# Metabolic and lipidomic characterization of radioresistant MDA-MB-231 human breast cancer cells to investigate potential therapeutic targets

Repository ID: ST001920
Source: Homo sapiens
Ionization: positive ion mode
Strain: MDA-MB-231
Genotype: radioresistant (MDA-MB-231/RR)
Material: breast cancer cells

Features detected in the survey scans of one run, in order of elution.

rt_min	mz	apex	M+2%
0.09	562.6	2.3e4	-
0.09	780.5	2.1e4	-
0.09	777.4	1.9e4	-
0.09	777.8	1.9e4	-
0.09	1040.2	1.7e4	-
0.09	606.5	1.7e4	-
0.09	1027.0	1.7e4	-
0.09	764.7	1.7e4	-
0.09	594.4	3.5e4	-
0.09	746.3	3.0e4	-
0.09	596.8	2.0e4	-
0.09	719.8	1.8e4	-
0.09	826.6	1.8e4	-
0.09	583.2	1.7e4	-
0.09	1169.6	1.6e4	-
0.10	684.0	2.8e4	-
0.10	792.4	2.4e4	-
0.10	565.3	2.1e4	-
0.10	811.5	1.9e4	-
0.10	1130.1	1.7e4	-
0.10	778.5	1.7e4	-
0.10	782.6	3.0e4	-
0.10	985.6	3.0e4	-
0.10	896.2	2.8e4	-
0.10	626.7	2.8e4	-
0.10	776.4	2.5e4	-
0.10	616.2	1.9e4	-
0.10	704.3	1.8e4	-
0.10	735.2	1.8e4	-
0.10	895.7	3.2e4	-
0.10	721.4	2.9e4	-
0.10	768.3	2.8e4	-
0.10	590.7	2.6e4	-
0.10	1033.7	2.5e4	-
0.10	612.6	2.4e4	-
0.10	960.2	2.2e4	-
0.10	586.1	2.1e4	-
0.10	598.5	1.9e4	-
0.10	983.4	1.7e4	-
0.10	677.3	1.7e4	-
0.10	718.4	2.4e4	-
0.10	806.3	2.2e4	-
0.10	597.5	2.2e4	-
0.10	813.0	1.8e4	-
0.11	508.6	3.2e4	-
0.11	747.4	2.1e4	-
0.11	693.2	2.1e4	-
0.11	1072.4	2.1e4	-
0.11	1156.0	2.1e4	-
0.11	564.7	2.0e4	-
0.11	903.8	1.9e4	-
0.11	984.7	1.9e4	-
0.11	849.1	1.8e4	-
0.11	676.2	1.8e4	-
0.11	1042.4	1.8e4	-
0.11	642.9	1.7e4	-
0.11	810.2	1.7e4	-
0.11	817.8	3.4e4	-
0.11	1169.3	2.6e4	-
0.11	821.5	2.4e4	-
0.11	591.9	2.4e4	-
0.11	836.1	2.2e4	-
0.11	632.5	1.7e4	-
0.11	1071.7	1.6e4	-
0.11	576.5	3.3e4	-
0.11	1015.5	2.5e4	-
0.11	763.4	2.1e4	-
0.11	770.5	1.9e4	-
0.11	684.8	1.9e4	-
0.11	629.2	1.8e4	-
0.11	686.8	1.7e4	-
0.11	592.1	2.8e4	-
0.11	484.9	2.3e4	-
0.11	640.0	1.8e4	-
0.11	844.3	1.6e4	-
0.11	826.8	1.6e4	-
0.11	721.0	2.8e4	-
0.11	812.5	2.3e4	-
0.11	706.8	2.2e4	-
0.11	685.2	2.0e4	-
0.11	643.0	2.0e4	-
0.11	628.3	1.9e4	-
0.11	657.3	1.7e4	-
0.12	831.3	2.0e4	-
0.12	796.6	1.9e4	-
0.12	772.9	1.7e4	-
0.12	590.3	1.7e4	-
0.12	983.6	2.1e4	-
0.12	757.7	1.8e4	-
0.12	566.7	1.8e4	-
0.12	1027.4	1.8e4	-
0.12	626.8	3.1e4	-
0.12	592.5	3.0e4	-
0.12	769.5	2.8e4	-
0.12	625.9	2.7e4	-
0.12	1037.2	2.3e4	-
0.12	825.9	2.1e4	-
0.12	480.5	2.0e4	-
0.12	642.4	1.9e4	-
0.12	708.1	1.8e4	-
0.12	836.8	1.8e4	-
0.12	1170.1	1.7e4	-
0.12	799.8	3.0e4	-
0.12	721.2	2.6e4	-
0.12	794.5	2.1e4	-
0.12	1044.2	2.0e4	-
0.12	702.3	1.8e4	-
0.12	792.7	1.7e4	-
0.12	718.1	1.6e4	-
0.12	562.9	3.1e4	-
0.12	703.5	2.8e4	-
0.12	641.1	2.5e4	-
0.12	828.1	2.2e4	-
0.12	584.6	2.0e4	-
0.12	1038.1	1.7e4	-
0.12	1055.8	1.7e4	-
0.13	832.7	3.3e4	-
0.13	1035.9	3.2e4	-
0.13	734.6	2.8e4	-
0.13	616.7	1.9e4	-
0.13	1032.9	1.9e4	-
0.13	520.6	1.8e4	-
0.13	840.8	1.7e4	-
0.13	776.0	1.7e4	-
0.13	532.2	3.4e4	-
0.13	564.3	2.9e4	-
0.13	1035.5	2.6e4	-
0.13	734.1	2.5e4	-
0.13	748.3	2.5e4	-
0.13	1008.4	2.4e4	-
0.13	614.9	2.3e4	-
0.13	581.0	2.0e4	-
0.13	1038.8	2.0e4	-
0.13	773.0	1.7e4	-
0.13	811.5	3.4e4	-
0.13	758.0	2.6e4	-
0.13	750.3	2.3e4	-
0.13	831.7	2.2e4	-
0.13	537.2	1.9e4	-
0.13	1056.8	1.7e4	-
0.13	1056.3	1.7e4	-
0.13	607.1	2.5e4	-
0.13	1034.6	2.0e4	-
0.13	814.9	2.0e4	-
0.13	598.2	1.8e4	-
0.13	825.0	2.9e4	-
0.13	608.2	2.7e4	-
0.13	706.4	2.1e4	-
0.13	744.3	2.1e4	-
0.13	643.2	1.9e4	-
0.13	642.5	1.9e4	-
0.13	848.7	1.8e4	-
0.14	784.4	3.3e4	-
0.14	759.8	3.2e4	-
0.14	1008.8	2.5e4	-
0.14	623.1	2.4e4	-
0.14	772.6	2.4e4	-
0.14	798.0	2.1e4	-
0.14	585.6	2.1e4	-
0.14	747.7	1.8e4	-
0.14	740.7	1.6e4	-
0.14	1010.0	3.0e4	-
0.14	812.6	2.6e4	-
0.14	746.3	2.6e4	-
0.14	704.4	2.6e4	-
0.14	811.8	2.6e4	-
0.14	628.6	2.0e4	-
0.14	680.1	1.8e4	-
0.14	616.2	1.7e4	-
0.14	987.3	1.7e4	-
0.14	958.7	1.7e4	-
0.14	835.6	2.2e4	-
0.14	630.9	2.2e4	-
0.14	676.3	1.9e4	-
0.14	752.3	2.3e4	-
0.14	808.5	2.2e4	-
0.14	826.2	2.0e4	-
0.14	582.9	1.9e4	-
0.14	809.6	1.9e4	-
0.14	744.6	1.8e4	-
0.14	1043.7	1.7e4	-
0.14	833.0	2.5e4	-
0.14	606.8	2.4e4	-
0.14	792.4	2.2e4	-
0.14	671.9	1.9e4	-
0.14	943.5	1.7e4	-
0.15	594.1	3.4e4	-
0.15	814.8	2.7e4	-
0.15	522.8	2.2e4	-
0.15	748.4	2.1e4	-
0.15	1039.3	2.0e4	-
0.15	1070.8	2.0e4	-
0.15	830.4	2.0e4	-
0.15	606.2	1.7e4	-
0.15	799.3	3.2e4	-
0.15	607.3	2.8e4	-
0.15	704.8	2.2e4	-
0.15	851.5	1.7e4	-
0.15	657.2	1.7e4	-
0.15	676.0	1.7e4	-
